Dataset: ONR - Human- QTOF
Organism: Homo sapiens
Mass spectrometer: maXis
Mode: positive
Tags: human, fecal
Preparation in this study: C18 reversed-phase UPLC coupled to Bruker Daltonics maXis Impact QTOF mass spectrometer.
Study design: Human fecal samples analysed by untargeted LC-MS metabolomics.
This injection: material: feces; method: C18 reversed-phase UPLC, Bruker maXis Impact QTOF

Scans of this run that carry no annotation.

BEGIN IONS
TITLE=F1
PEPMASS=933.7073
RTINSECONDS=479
337.206 68
343.223 798
355.217 184
356.219 32
373.227 101
374.233 23
635.456 999
636.460 413
637.462 87
END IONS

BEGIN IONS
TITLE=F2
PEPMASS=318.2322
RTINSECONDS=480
81.071 357
95.085 870
109.102 702
123.116 405
133.101 547
141.025 327
141.130 999
169.054 409
187.069 366
199.107 426
201.115 383
205.074 336
217.111 512
219.130 435
245.225 370
END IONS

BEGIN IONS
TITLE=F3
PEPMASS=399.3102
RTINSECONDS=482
107.089 16
133.100 16
151.077 46
311.294 57
337.206 31
343.222 106
355.212 34
358.287 15
379.322 22
397.271 39
399.308 999
END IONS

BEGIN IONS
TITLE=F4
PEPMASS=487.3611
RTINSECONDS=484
128.957 6
135.119 7
343.223 13
397.270 113
398.278 32
399.278 11
421.242 6
484.319 10
485.323 120
487.361 999
END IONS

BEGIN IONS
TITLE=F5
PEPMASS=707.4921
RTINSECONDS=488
151.074 46
308.296 43
317.201 54
437.220 43
483.198 44
705.404 60
705.481 78
707.491 999
END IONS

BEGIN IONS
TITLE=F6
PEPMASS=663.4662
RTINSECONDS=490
125.095 48
164.073 60
319.193 79
337.203 115
393.238 72
660.407 45
660.457 67
661.410 167
663.466 999
END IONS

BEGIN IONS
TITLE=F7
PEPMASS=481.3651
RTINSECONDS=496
165.093 36
193.118 51
275.112 33
365.280 33
397.308 118
479.315 235
479.343 231
481.365 999
END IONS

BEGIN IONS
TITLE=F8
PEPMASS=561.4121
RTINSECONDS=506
279.158 52
282.282 54
299.189 59
299.308 65
310.309 66
339.291 57
455.353 60
538.303 55
543.419 123
544.403 59
559.307 75
559.398 525
561.412 999
END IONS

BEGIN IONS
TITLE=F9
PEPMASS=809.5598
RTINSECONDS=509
353.268 49
519.255 52
806.474 43
807.388 39
807.534 56
809.554 999
END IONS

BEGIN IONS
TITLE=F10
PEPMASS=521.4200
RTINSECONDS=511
107.084 23
109.101 50
123.114 24
133.100 25
139.111 39
149.134 25
267.120 24
279.234 36
317.202 55
331.296 23
504.472 25
518.332 24
519.262 999
519.342 78
521.419 81
END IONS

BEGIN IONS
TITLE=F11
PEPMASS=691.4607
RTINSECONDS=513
197.081 31
211.097 30
519.254 33
633.453 43
688.441 33
689.436 101
689.507 109
691.461 999
END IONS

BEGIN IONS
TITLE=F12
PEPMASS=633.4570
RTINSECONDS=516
307.265 49
308.266 36
353.229 37
630.454 30
631.448 136
633.455 999
END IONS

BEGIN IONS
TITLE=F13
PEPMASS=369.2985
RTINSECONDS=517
299.194 35
317.205 36
324.322 40
367.209 50
369.299 999
END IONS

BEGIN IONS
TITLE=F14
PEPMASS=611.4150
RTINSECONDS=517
123.044 24
135.080 24
140.069 113
193.080 24
195.102 32
283.263 69
293.170 29
295.102 32
317.206 22
325.206 23
334.171 70
335.172 35
447.221 48
595.428 40
596.441 31
608.365 32
608.406 93
608.464 45
609.320 36
609.369 135
609.410 157
611.414 999
END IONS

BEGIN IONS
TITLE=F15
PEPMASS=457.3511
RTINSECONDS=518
107.085 50
121.102 110
123.040 69
133.102 47
135.118 69
139.113 38
140.066 51
145.102 52
159.117 41
163.074 46
163.147 39
165.091 142
189.167 45
205.123 42
209.080 85
357.274 82
437.298 38
454.337 46
455.271 58
455.316 141
455.355 121
457.351 999
END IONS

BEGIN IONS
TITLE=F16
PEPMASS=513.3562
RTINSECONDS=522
123.042 64
211.097 44
283.271 48
325.212 46
397.271 943
398.278 232
510.413 67
511.341 327
511.390 65
513.353 999
END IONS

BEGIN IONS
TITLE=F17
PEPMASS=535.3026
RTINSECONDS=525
120.089 35
147.115 34
159.120 33
161.130 38
233.119 34
311.223 73
323.259 36
333.271 32
532.366 33
533.349 147
533.379 142
535.305 999
END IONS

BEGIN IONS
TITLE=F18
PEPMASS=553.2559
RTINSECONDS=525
298.341 21
550.467 24
550.630 999
551.392 30
551.631 465
553.257 472
END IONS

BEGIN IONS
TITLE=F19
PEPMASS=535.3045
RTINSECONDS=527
111.116 69
133.087 60
147.119 51
235.132 58
311.223 128
393.225 56
479.313 53
514.985 54
532.391 61
533.343 99
533.378 135
535.303 999
END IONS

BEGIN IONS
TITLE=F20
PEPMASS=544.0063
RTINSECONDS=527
142.938 286
179.072 130
465.329 142
544.004 999
END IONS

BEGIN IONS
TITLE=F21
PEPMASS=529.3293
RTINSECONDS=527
137.097 73
526.357 91
527.319 91
527.376 71
529.330 999
END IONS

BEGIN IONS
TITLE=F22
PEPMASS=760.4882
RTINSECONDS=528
133.084 23
355.265 13
744.465 13
758.497 13
758.977 13
760.487 999
END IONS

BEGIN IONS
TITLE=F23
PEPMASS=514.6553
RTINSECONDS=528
147.120 123
181.084 116
197.083 173
256.261 210
257.264 113
512.371 111
514.654 999
END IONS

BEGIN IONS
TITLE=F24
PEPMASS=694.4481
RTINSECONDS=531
89.059 9
119.086 5
128.956 5
133.084 11
134.091 5
144.075 6
306.284 9
691.420 7
691.507 32
692.506 10
694.447 999
END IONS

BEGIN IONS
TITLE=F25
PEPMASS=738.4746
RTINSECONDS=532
89.059 30
183.100 20
355.269 21
672.433 57
672.932 77
673.446 31
735.520 313
736.526 150
736.970 36
738.475 999
END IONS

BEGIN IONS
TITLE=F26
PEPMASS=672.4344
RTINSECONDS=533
133.086 8
637.445 6
669.411 8
672.434 999
END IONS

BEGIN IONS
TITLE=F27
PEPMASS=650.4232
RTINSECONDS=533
89.060 14
121.101 6
133.088 16
166.093 10
647.397 8
647.471 19
648.429 10
648.461 12
650.421 999
END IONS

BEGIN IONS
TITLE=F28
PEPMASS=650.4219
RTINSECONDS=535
102.068 5
133.086 15
177.114 9
647.421 7
647.470 38
648.418 7
648.474 24
648.919 9
650.421 999
END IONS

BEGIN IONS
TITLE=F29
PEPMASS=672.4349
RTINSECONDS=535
89.062 7
125.098 5
133.088 7
148.004 7
177.119 9
185.135 7
200.954 6
321.251 5
355.269 7
628.415 9
637.435 9
638.446 10
669.419 9
672.435 999
END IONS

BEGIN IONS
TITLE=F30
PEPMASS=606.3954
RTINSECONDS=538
89.059 9
133.087 12
140.073 9
177.115 5
181.084 7
193.086 7
197.080 5
209.082 5
283.264 8
325.161 5
333.197 6
357.203 6
359.220 9
535.338 13
573.463 5
603.298 6
603.442 56
604.311 6
604.390 11
604.440 33
606.394 999
END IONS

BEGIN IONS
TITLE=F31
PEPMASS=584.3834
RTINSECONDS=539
89.059 7
121.099 7
133.087 8
140.069 9
155.103 5
197.081 7
237.111 10
267.122 5
333.201 9
359.217 8
361.226 6
419.255 25
420.253 7
535.339 67
536.340 42
537.342 8
558.015 6
581.376 15
582.386 6
582.440 7
584.381 999
END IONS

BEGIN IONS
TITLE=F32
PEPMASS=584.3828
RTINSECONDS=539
89.062 6
133.088 7
140.068 6
177.114 10
181.083 8
283.263 8
301.155 9
303.152 6
311.291 5
333.196 7
359.219 9
377.211 10
419.253 24
420.259 8
535.339 45
536.343 18
549.349 8
558.013 9
581.385 12
582.351 9
582.410 6
584.382 999
END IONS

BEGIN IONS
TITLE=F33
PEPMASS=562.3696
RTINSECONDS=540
89.059 10
102.067 7
133.087 12
137.132 7
140.069 11
144.075 7
197.079 7
282.281 43
283.281 7
299.307 6
309.326 8
310.312 60
311.317 8
337.233 9
339.252 7
559.335 7
559.413 56
559.520 8
560.130 9
560.317 7
560.413 31
562.369 999
END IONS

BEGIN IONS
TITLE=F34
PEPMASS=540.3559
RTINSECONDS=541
89.058 10
133.087 10
144.075 6
211.091 8
223.062 11
225.045 17
267.996 10
285.010 25
286.012 7
287.014 7
299.060 21
300.057 6
327.263 7
355.068 28
357.062 10
393.224 6
537.285 24
537.338 16
537.850 6
538.287 12
538.346 10
540.356 999
END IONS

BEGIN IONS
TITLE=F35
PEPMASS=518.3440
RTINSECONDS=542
177.113 16
344.978 13
415.036 11
515.390 200
516.393 64
518.342 999
END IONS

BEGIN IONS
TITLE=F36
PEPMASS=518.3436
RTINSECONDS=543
80.949 10
81.069 13
89.060 13
93.069 12
135.077 9
181.083 18
255.127 10
377.211 10
515.392 104
516.395 36
518.342 999
END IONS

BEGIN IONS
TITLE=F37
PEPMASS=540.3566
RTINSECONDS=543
95.082 11
123.041 13
133.098 15
167.147 12
207.031 21
223.063 18
225.042 39
265.253 25
266.999 16
281.051 19
285.014 32
286.014 14
299.063 13
355.070 43
356.077 11
357.072 15
371.104 12
372.100 11
537.282 43
537.340 13
538.287 21
540.357 999
END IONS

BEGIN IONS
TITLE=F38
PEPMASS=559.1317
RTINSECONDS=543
140.068 40
181.084 36
207.135 30
211.095 43
227.049 30
237.106 37
281.169 35
295.158 31
337.239 33
347.256 55
357.063 33
557.252 31
557.329 31
557.392 75
557.456 65
559.132 999
END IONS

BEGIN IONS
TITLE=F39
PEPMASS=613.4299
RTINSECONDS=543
121.063 15
123.042 17
140.067 26
163.148 12
181.085 12
235.131 16
255.232 16
283.262 49
311.296 18
317.172 21
327.228 79
328.232 68
329.237 13
353.197 13
409.218 16
427.358 28
428.366 15
597.448 18
610.455 15
610.573 15
611.427 78
613.431 999
END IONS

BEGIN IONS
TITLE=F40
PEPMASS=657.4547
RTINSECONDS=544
101.074 24
121.102 28
140.069 72
181.085 35
193.085 24
195.096 40
209.076 30
311.150 24
327.229 51
341.211 81
343.220 27
353.193 34
357.155 26
371.222 26
377.244 91
378.245 24
654.375 32
654.436 33
654.475 40
655.331 31
655.443 120
657.453 999
END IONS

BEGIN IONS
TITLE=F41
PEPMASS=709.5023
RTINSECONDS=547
327.226 9
335.219 13
337.237 83
338.239 13
395.261 14
396.261 6
406.328 5
427.313 7
706.457 10
707.487 57
709.502 999
END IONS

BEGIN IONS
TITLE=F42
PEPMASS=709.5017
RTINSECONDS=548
140.066 6
175.035 5
305.246 5
335.220 35
337.237 96
338.241 14
395.257 21
413.274 5
706.495 12
707.479 64
709.501 999
END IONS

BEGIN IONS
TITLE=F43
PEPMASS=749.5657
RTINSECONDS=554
107.085 44
119.089 47
163.146 78
177.089 43
195.138 103
215.177 77
221.154 44
321.258 49
337.249 48
355.254 64
357.279 999
358.283 358
746.511 72
747.463 74
END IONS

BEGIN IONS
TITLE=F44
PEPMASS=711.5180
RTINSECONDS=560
123.043 10
133.100 13
181.085 11
197.077 11
309.255 16
335.215 17
337.236 212
338.241 45
355.263 11
356.266 14
357.279 18
412.278 10
414.294 16
708.384 12
709.146 17
709.501 54
711.517 999
END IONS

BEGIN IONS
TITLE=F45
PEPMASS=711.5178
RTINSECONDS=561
193.124 12
215.182 9
303.233 10
309.252 13
335.224 17
337.238 271
338.238 52
339.249 21
414.318 14
693.501 10
708.471 15
709.425 15
709.505 61
711.518 999
END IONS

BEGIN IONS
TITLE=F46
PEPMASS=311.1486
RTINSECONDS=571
184.890 999
251.122 839
309.138 638
END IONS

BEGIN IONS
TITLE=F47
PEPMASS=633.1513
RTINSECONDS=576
223.064 28
225.048 18
281.055 11
283.268 19
285.010 28
286.017 10
287.013 29
299.059 14
300.064 11
301.060 13
311.296 10
355.074 32
356.068 29
357.068 52
358.064 18
359.024 10
373.098 13
379.172 11
431.088 16
631.426 18
631.468 35
633.149 999
END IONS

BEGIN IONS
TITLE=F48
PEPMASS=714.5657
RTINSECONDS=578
95.087 52
97.066 52
147.115 99
149.134 56
158.084 85
201.163 190
209.076 65
215.179 116
229.196 102
239.181 53
243.171 68
306.204 81
318.207 51
321.257 156
339.269 386
357.280 60
414.300 999
415.303 309
416.311 114
711.431 65
712.521 64
END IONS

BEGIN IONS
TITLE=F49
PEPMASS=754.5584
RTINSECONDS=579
163.150 45
436.280 60
454.283 50
617.478 46
693.502 48
736.546 109
737.553 192
738.574 47
750.538 75
751.533 356
751.639 50
752.539 327
754.561 999
END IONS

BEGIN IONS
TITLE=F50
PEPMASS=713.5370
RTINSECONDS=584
141.087 61
209.138 60
321.241 185
322.248 67
339.266 61
413.268 48
414.302 129
711.521 611
713.530 999
END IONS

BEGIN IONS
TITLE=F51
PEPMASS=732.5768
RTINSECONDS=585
149.136 41
158.082 50
175.149 50
189.169 31
199.145 37
201.164 62
202.167 30
203.178 31
229.157 35
252.160 75
254.172 28
264.162 30
283.261 34
318.205 29
321.258 90
339.269 192
414.303 999
415.306 271
729.000 209
729.504 171
730.004 85
730.505 48
END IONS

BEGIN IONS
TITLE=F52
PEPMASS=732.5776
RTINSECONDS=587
149.133 33
158.081 68
161.132 39
201.165 66
211.148 32
215.181 57
229.160 26
243.210 30
257.196 23
278.173 22
292.193 25
318.206 23
321.259 81
339.269 169
340.272 64
414.301 999
415.304 287
416.307 40
729.000 134
729.503 91
730.002 25
730.507 21
END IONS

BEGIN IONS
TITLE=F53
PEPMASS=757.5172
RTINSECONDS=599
197.078 25
309.255 44
337.252 39
355.257 32
414.295 68
719.519 54
754.523 63
755.497 47
755.587 58
757.518 999
END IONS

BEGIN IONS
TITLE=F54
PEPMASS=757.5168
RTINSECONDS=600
284.821 34
446.712 37
474.259 31
719.529 45
754.513 38
755.521 40
755.588 68
755.644 35
757.519 999
END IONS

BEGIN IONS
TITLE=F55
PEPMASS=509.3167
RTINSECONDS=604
80.948 71
184.891 77
187.148 50
265.099 72
506.347 60
507.285 64
507.334 127
509.314 999
END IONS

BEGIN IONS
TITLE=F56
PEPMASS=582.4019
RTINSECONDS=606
123.041 70
184.890 59
283.275 49
295.081 49
558.010 57
579.351 85
579.663 199
580.669 79
582.401 999
END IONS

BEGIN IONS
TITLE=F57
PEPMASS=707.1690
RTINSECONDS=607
203.176 9
223.064 10
227.032 9
283.047 11
285.008 10
299.062 20
300.063 10
301.067 16
304.197 10
355.069 23
356.069 24
357.073 42
358.068 18
359.028 9
361.023 25
414.298 20
428.278 24
429.096 13
431.091 23
705.360 9
705.491 15
707.169 999
END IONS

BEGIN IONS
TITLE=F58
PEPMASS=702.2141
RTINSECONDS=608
149.047 137
207.034 97
223.062 390
224.064 113
225.043 232
266.998 189
281.051 199
285.009 218
297.079 116
299.063 496
300.062 101
341.021 259
342.018 106
355.071 999
356.073 431
357.075 111
359.027 211
361.040 92
371.103 185
429.092 195
698.537 187
699.540 235
END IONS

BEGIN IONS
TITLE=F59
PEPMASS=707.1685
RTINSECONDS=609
121.101 21
199.147 25
225.043 21
264.159 19
281.046 21
300.061 20
308.295 21
339.269 24
353.248 26
355.076 43
355.268 28
356.071 39
357.066 31
361.027 31
373.099 22
414.295 35
428.286 35
544.470 24
705.468 22
705.520 21
707.168 999
END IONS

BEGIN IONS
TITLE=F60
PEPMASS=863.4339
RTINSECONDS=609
695.522 999
696.526 439
697.530 103
698.528 34
END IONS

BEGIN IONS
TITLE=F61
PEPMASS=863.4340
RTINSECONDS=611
329.164 22
693.505 113
694.504 35
695.523 999
696.526 474
697.532 125
698.542 33
786.553 21
END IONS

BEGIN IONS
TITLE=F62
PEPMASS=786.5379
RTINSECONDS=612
123.041 31
237.108 26
267.118 24
284.816 52
329.163 28
389.249 28
715.489 45
717.513 43
719.521 36
783.515 42
784.542 35
786.541 999
END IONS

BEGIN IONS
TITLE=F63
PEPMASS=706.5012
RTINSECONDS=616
215.178 32
293.143 33
309.136 31
414.298 160
703.497 62
706.502 999
END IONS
